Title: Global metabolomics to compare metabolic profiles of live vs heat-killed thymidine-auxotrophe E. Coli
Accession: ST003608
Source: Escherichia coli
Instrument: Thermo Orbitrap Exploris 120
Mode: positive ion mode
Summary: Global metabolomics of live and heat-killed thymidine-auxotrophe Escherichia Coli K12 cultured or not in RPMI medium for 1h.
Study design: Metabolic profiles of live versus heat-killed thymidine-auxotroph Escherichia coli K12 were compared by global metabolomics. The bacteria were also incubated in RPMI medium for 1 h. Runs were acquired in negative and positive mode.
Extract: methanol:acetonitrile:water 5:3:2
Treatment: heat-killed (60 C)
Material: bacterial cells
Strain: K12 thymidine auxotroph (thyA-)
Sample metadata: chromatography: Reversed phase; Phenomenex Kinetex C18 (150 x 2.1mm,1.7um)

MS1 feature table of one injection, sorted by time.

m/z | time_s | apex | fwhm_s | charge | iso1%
706.592 | 132 | 8.6e4 | 8 | - | -
245.107 | 132 | 6.7e4 | 2 | - | -
381.158 | 132 | 6.1e4 | 2 | - | -
162.907 | 132 | 4.7e4 | 2 | - | -
721.580 | 132 | 4.4e4 | 6 | - | -
312.113 | 133 | 9.2e5 | 2 | 1 | 20
153.139 | 133 | 8.2e5 | 2 | - | -
167.070 | 133 | 8.0e5 | 2 | 1 | 9
917.563 | 133 | 2.0e5 | 2 | 1 | 45
244.227 | 133 | 1.4e5 | 1 | - | -
193.122 | 133 | 1.4e5 | 2 | - | -
201.185 | 133 | 1.2e5 | 3 | - | -
712.612 | 133 | 1.2e5 | 12 | - | -
407.125 | 133 | 7.8e4 | 2 | - | -
659.984 | 133 | 7.2e4 | 4 | - | -
199.169 | 133 | 5.8e4 | 4 | - | -
119.086 | 133 | 5.7e4 | 3 | - | -
149.060 | 133 | 5.1e4 | 3 | - | -
88.509 | 133 | 3.5e4 | 4 | - | -
494.288 | 133 | 3.2e5 | 2 | 1 | 21
281.123 | 133 | 2.4e5 | 5 | - | -
433.162 | 133 | 1.5e5 | 3 | - | -
428.207 | 133 | 1.0e5 | 4 | - | -
281.295 | 133 | 7.9e4 | 5 | - | -
117.066 | 133 | 7.6e4 | 6 | - | -
404.236 | 133 | 6.6e4 | 6 | - | -
118.528 | 133 | 6.0e4 | 6 | - | -
182.009 | 133 | 4.6e4 | 2 | - | -
155.118 | 133 | 4.2e4 | 3 | - | -
261.610 | 133 | 3.5e5 | 4 | 2 | 33
262.608 | 133 | 1.7e5 | 4 | 2 | 20
491.204 | 133 | 1.7e5 | 2 | - | -
522.213 | 133 | 1.1e5 | 5 | - | -
469.222 | 133 | 9.0e4 | 2 | - | -
269.211 | 133 | 7.3e4 | 8 | - | -
319.224 | 133 | 7.2e4 | 15 | - | -
279.159 | 133 | 5.4e4 | 2 | - | -
149.023 | 133 | 5.2e4 | 2 | - | -
251.237 | 133 | 4.4e4 | 3 | - | -
473.265 | 133 | 4.3e4 | 2 | - | -
260.610 | 133 | 7.4e5 | 5 | 2 | 27
953.561 | 133 | 4.2e5 | 4 | 1 | 53
493.252 | 133 | 3.0e5 | 2 | 2 | 35
116.574 | 133 | 2.4e5 | 4 | - | -
260.111 | 133 | 1.2e5 | 2 | - | -
103.509 | 133 | 1.2e5 | 2 | - | -
302.636 | 133 | 8.8e4 | 5 | - | -
561.216 | 133 | 8.0e4 | 4 | - | -
259.612 | 133 | 7.4e4 | 3 | - | -
294.279 | 133 | 7.0e4 | 2 | - | -
116.825 | 133 | 6.7e4 | 4 | - | -
954.063 | 133 | 6.3e4 | 4 | - | -
116.572 | 133 | 5.8e4 | 4 | - | -
733.645 | 133 | 4.7e4 | 4 | - | -
99.055 | 134 | 8.3e5 | 1 | - | -
399.358 | 134 | 7.5e5 | 2 | 1 | 23
421.340 | 134 | 5.3e5 | 3 | 1 | 34
381.330 | 134 | 3.0e5 | 19 | - | -
76.039 | 134 | 1.7e5 | 2 | - | -
125.090 | 134 | 1.6e5 | 2 | - | -
142.098 | 134 | 1.4e5 | 2 | - | -
563.239 | 134 | 1.3e5 | 3 | - | -
125.071 | 134 | 1.1e5 | 4 | - | -
514.281 | 134 | 1.1e5 | 3 | - | -
659.482 | 134 | 8.4e4 | 5 | - | -
566.218 | 134 | 8.0e4 | 4 | - | -
85.040 | 134 | 6.7e4 | 2 | - | -
96.068 | 134 | 5.4e4 | 7 | - | -
129.102 | 134 | 5.3e4 | 3 | - | -
456.238 | 134 | 5.1e4 | 2 | - | -
508.270 | 134 | 5.0e4 | 2 | - | -
133.033 | 134 | 4.7e4 | 3 | - | -
465.225 | 134 | 4.5e4 | 2 | - | -
460.270 | 134 | 4.1e4 | 3 | - | -
800.617 | 134 | 3.6e4 | 2 | - | -
140.082 | 134 | 7.6e5 | 1 | - | -
97.076 | 134 | 5.8e5 | 1 | - | -
153.114 | 134 | 5.0e5 | 1 | - | -
122.071 | 134 | 4.3e5 | 1 | - | -
115.050 | 134 | 2.5e5 | 2 | - | -
578.244 | 134 | 2.3e5 | 5 | - | -
95.061 | 134 | 1.8e5 | 1 | - | -
114.103 | 134 | 1.6e5 | 3 | - | -
708.599 | 134 | 1.4e5 | 10 | 1 | 61
643.252 | 134 | 1.4e5 | 2 | - | -
166.097 | 134 | 1.1e5 | 12 | - | -
148.087 | 134 | 1.1e5 | 2 | - | -
160.074 | 134 | 1.1e5 | 1 | - | -
181.108 | 134 | 9.8e4 | 8 | - | -
165.077 | 134 | 9.4e4 | 3 | - | -
735.661 | 134 | 9.3e4 | 8 | - | -
196.156 | 134 | 8.9e4 | 2 | - | -
156.077 | 134 | 8.2e4 | 16 | - | -
169.108 | 134 | 7.8e4 | 6 | - | -
186.185 | 134 | 7.0e4 | 2 | - | -
188.093 | 134 | 6.9e4 | 4 | - | -
409.183 | 134 | 6.0e4 | 6 | - | -
327.214 | 134 | 5.0e4 | 5 | - | -
114.092 | 134 | 4.8e4 | 7 | - | -
207.174 | 134 | 4.1e4 | 2 | - | -
85.084 | 134 | 3.3e4 | 2 | - | -
192.138 | 134 | 3.3e4 | 3 | - | -
637.469 | 134 | 1.4e5 | 4 | 2 | 81
238.217 | 134 | 1.3e5 | 2 | - | -
354.285 | 134 | 1.3e5 | 12 | - | -
646.232 | 134 | 1.1e5 | 5 | - | -
638.296 | 134 | 9.4e4 | 2 | - | -
568.216 | 134 | 8.6e4 | 5 | - | -
205.017 | 134 | 7.4e4 | 16 | - | -
116.107 | 134 | 6.5e4 | 13 | - | -
214.141 | 134 | 5.5e4 | 4 | - | -
815.701 | 134 | 5.3e4 | 6 | - | -
678.471 | 134 | 5.0e4 | 3 | - | -
382.333 | 134 | 8.7e4 | 12 | - | -
281.625 | 134 | 7.3e4 | 4 | - | -
707.596 | 134 | 5.2e4 | 10 | - | -
251.128 | 135 | 1.8e5 | 2 | - | -
610.184 | 135 | 1.2e5 | 6 | - | -
504.249 | 135 | 1.0e5 | 5 | - | -
588.200 | 135 | 9.3e4 | 5 | - | -
283.121 | 135 | 8.3e4 | 4 | - | -
638.472 | 135 | 7.2e4 | 2 | - | -
158.096 | 135 | 5.7e4 | 5 | - | -
227.201 | 135 | 4.3e4 | 1 | - | -
239.175 | 135 | 3.8e4 | 4 | - | -
112.520 | 135 | 1.3e5 | 4 | - | -
368.425 | 135 | 7.0e4 | 17 | - | -
279.232 | 135 | 4.5e4 | 4 | - | -
113.574 | 135 | 4.4e4 | 1 | - | -
919.579 | 136 | 5.9e5 | 2 | 1 | 56
313.274 | 136 | 5.9e5 | 3 | 1 | 20
122.071 | 136 | 3.9e5 | 1 | - | -
448.282 | 136 | 3.3e5 | 2 | - | -
165.114 | 136 | 3.1e5 | 2 | - | -
385.165 | 136 | 2.4e5 | 2 | - | -
177.113 | 136 | 1.6e5 | 4 | - | -
941.561 | 136 | 1.4e5 | 2 | 1 | 70
626.338 | 136 | 1.3e5 | 5 | - | -
180.124 | 136 | 1.0e5 | 7 | - | -
494.253 | 136 | 7.8e4 | 2 | - | -
220.156 | 136 | 7.3e4 | 7 | - | -
183.124 | 136 | 5.9e4 | 5 | - | -
569.251 | 136 | 5.6e4 | 2 | - | -
611.185 | 136 | 5.3e4 | 9 | - | -
693.615 | 136 | 5.0e4 | 6 | - | -
908.582 | 136 | 4.4e4 | 1 | - | -
108.518 | 136 | 3.9e4 | 3 | - | -
112.087 | 136 | 8.0e5 | 1 | - | -
111.092 | 136 | 7.8e5 | 1 | - | -
97.076 | 136 | 7.1e5 | 2 | - | -
153.114 | 136 | 6.5e5 | 1 | - | -
101.035 | 136 | 4.2e5 | 2 | - | -
99.092 | 136 | 4.0e5 | 1 | - | -
138.103 | 136 | 3.7e5 | 1 | - | -
167.129 | 136 | 3.6e5 | 2 | - | -
113.108 | 136 | 3.2e5 | 1 | - | -
140.118 | 136 | 2.9e5 | 1 | - | -
136.087 | 136 | 2.8e5 | 1 | - | -
155.129 | 136 | 2.7e5 | 2 | - | -
114.103 | 136 | 2.4e5 | 1 | - | -
103.087 | 136 | 2.3e5 | 1 | - | -
115.087 | 136 | 2.1e5 | 1 | - | -
194.140 | 136 | 1.9e5 | 1 | - | -
152.118 | 136 | 1.9e5 | 1 | - | -
131.082 | 136 | 1.9e5 | 1 | - | -
129.066 | 136 | 1.8e5 | 2 | - | -
101.108 | 136 | 1.7e5 | 2 | - | -
119.082 | 136 | 1.6e5 | 2 | - | -
88.076 | 136 | 1.6e5 | 8 | - | -
109.023 | 136 | 1.5e5 | 19 | - | -
125.107 | 136 | 1.5e5 | 1 | - | -
615.957 | 136 | 1.3e5 | 4 | - | -
154.134 | 136 | 1.3e5 | 5 | - | -
333.146 | 136 | 1.3e5 | 2 | - | -
70.065 | 136 | 1.2e5 | 2 | - | -
208.156 | 136 | 1.2e5 | 2 | - | -
175.098 | 136 | 1.2e5 | 3 | - | -
181.145 | 136 | 1.2e5 | 5 | - | -
272.222 | 136 | 1.1e5 | 2 | - | -
623.319 | 136 | 1.0e5 | 4 | 1 | 55
154.098 | 136 | 1.0e5 | 2 | - | -
130.098 | 136 | 1.0e5 | 2 | - | -
152.082 | 136 | 1.0e5 | 5 | - | -
167.093 | 136 | 1.0e5 | 4 | - | -
127.087 | 136 | 1.0e5 | 5 | - | -
311.164 | 136 | 8.6e4 | 2 | - | -
144.113 | 136 | 8.5e4 | 2 | - | -
130.134 | 136 | 8.5e4 | 3 | - | -
197.154 | 136 | 8.3e4 | 2 | - | -
301.636 | 136 | 8.3e4 | 5 | - | -
210.171 | 136 | 8.0e4 | 2 | - | -
195.160 | 136 | 7.6e4 | 3 | - | -
222.171 | 136 | 6.2e4 | 4 | - | -
369.225 | 136 | 5.6e4 | 12 | - | -
129.102 | 136 | 5.1e4 | 4 | - | -
377.136 | 136 | 5.5e5 | 2 | 1 | 25
372.180 | 136 | 2.3e5 | 2 | - | -
520.213 | 136 | 9.8e4 | 5 | - | -
219.102 | 136 | 9.4e4 | 2 | - | -
158.986 | 136 | 5.5e4 | 10 | - | -
